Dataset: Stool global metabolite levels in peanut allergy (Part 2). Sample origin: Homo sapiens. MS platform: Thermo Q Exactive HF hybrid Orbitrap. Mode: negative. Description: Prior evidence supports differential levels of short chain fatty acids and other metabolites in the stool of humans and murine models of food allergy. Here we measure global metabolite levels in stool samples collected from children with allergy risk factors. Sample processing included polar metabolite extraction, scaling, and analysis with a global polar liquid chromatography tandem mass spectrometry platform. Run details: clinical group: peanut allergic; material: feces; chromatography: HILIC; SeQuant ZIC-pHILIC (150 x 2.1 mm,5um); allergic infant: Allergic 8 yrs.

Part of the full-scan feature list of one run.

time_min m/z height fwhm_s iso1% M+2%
4.42 420.983 5.4e4 23 - -
4.44 198.077 3.1e5 53 - -
4.44 227.140 2.7e5 75 - -
4.44 394.868 1.5e5 10 - -
4.44 396.864 1.5e5 10 - -
4.44 259.130 1.1e5 16 - -
4.44 229.582 1.1e5 48 - -
4.44 343.213 7.2e4 14 - -
4.44 299.113 5.8e4 15 - -
4.46 166.054 2.1e5 31 - -
4.46 129.091 1.6e5 33 - -
4.46 169.770 1.5e5 5 - -
4.46 303.153 1.2e5 9 - -
4.46 271.155 1.0e5 33 - -
4.46 170.442 9.8e4 8 - -
4.46 98.024 9.5e4 6 - -
4.46 113.034 6.5e4 5 - -
4.46 295.112 6.5e4 9 - -
4.46 218.123 6.1e4 9 - -
4.46 126.068 5.7e4 12 - -
4.46 155.089 5.5e4 9 - -
4.46 95.979 5.3e4 7 - -
4.46 128.083 5.1e4 20 - -
4.46 323.114 4.9e4 11 - -
4.46 242.152 4.7e4 10 - -
4.48 227.056 2.7e5 28 - -
4.48 135.073 1.1e5 11 - -
4.48 91.039 1.0e5 7 - -
4.48 135.016 1.0e5 10 - -
4.48 172.097 1.0e5 28 - -
4.48 102.045 9.9e4 24 - -
4.48 118.058 9.9e4 9 - -
4.48 309.135 9.3e4 9 - -
4.48 192.050 8.8e4 8 - -
4.48 241.120 8.2e4 11 - -
4.48 171.066 8.2e4 20 - -
4.48 91.070 7.4e4 11 - -
4.48 194.045 6.9e4 20 - -
4.48 169.050 6.5e4 11 - -
4.48 206.123 6.1e4 7 - -
4.48 246.099 6.0e4 20 - -
4.48 143.034 5.9e4 23 - -
4.48 251.112 5.8e4 7 - -
4.48 217.108 5.7e4 10 - -
4.48 560.914 5.6e4 6 - -
4.48 268.168 5.2e4 13 - -
4.50 157.123 1.7e5 43 - -
4.50 92.058 1.7e5 11 - -
4.50 236.093 1.4e5 25 - -
4.50 189.030 1.4e5 16 - -
4.50 322.149 8.5e4 9 - -
4.50 244.118 8.4e4 23 - -
4.50 162.902 7.7e4 9 - -
4.50 127.075 6.8e4 13 - -
4.50 185.092 6.2e4 13 - -
4.50 258.080 5.3e4 9 - -
4.50 215.103 5.1e4 30 - -
4.50 208.097 4.4e4 53 - -
4.52 189.040 1.7e5 28 - -
4.52 96.969 1.1e5 20 - -
4.52 223.108 8.5e4 50 - -
4.52 101.047 7.7e4 9 - -
4.52 223.097 6.4e4 9 - -
4.52 94.029 4.8e4 11 - -
4.52 281.103 4.8e4 24 - -
4.52 169.105 4.5e4 11 - -
4.54 130.087 9.7e4 14 - -
4.54 181.050 7.9e4 17 - -
4.54 92.020 7.5e4 6 - -
4.54 138.019 5.0e4 22 - -
4.54 74.990 4.8e4 8 - -
4.54 199.080 4.7e4 9 - -
4.57 113.035 1.3e5 10 - -
4.57 171.029 8.2e4 24 - -
4.57 242.103 6.2e4 10 - -
4.57 196.405 5.8e4 13 - -
4.57 242.086 4.8e4 18 - -
4.59 143.107 1.4e5 19 - -
4.59 116.933 1.3e5 7 - -
4.59 188.092 1.2e5 24 - -
4.59 119.016 1.2e5 4 - -
4.59 111.019 8.9e4 19 - -
4.59 285.072 7.5e4 21 - -
4.59 305.168 6.7e4 7 - -
4.59 137.023 6.1e4 11 - -
4.59 127.039 5.9e4 22 - -
4.59 166.050 5.9e4 19 - -
4.59 172.110 5.6e4 15 - -
4.59 174.985 5.3e4 23 - -
4.59 200.092 4.9e4 15 - -
4.59 113.023 4.4e4 13 - -
4.61 118.058 2.5e5 28 - -
4.61 304.161 9.3e4 13 - -
4.61 121.076 5.9e4 24 - -
4.61 125.899 5.5e4 5 - -
4.61 176.035 4.9e4 25 - -
4.63 166.081 2.1e5 10 - -
4.63 173.045 2.0e5 43 - -
4.63 113.035 1.1e5 11 - -
4.63 105.935 8.0e4 8 - -
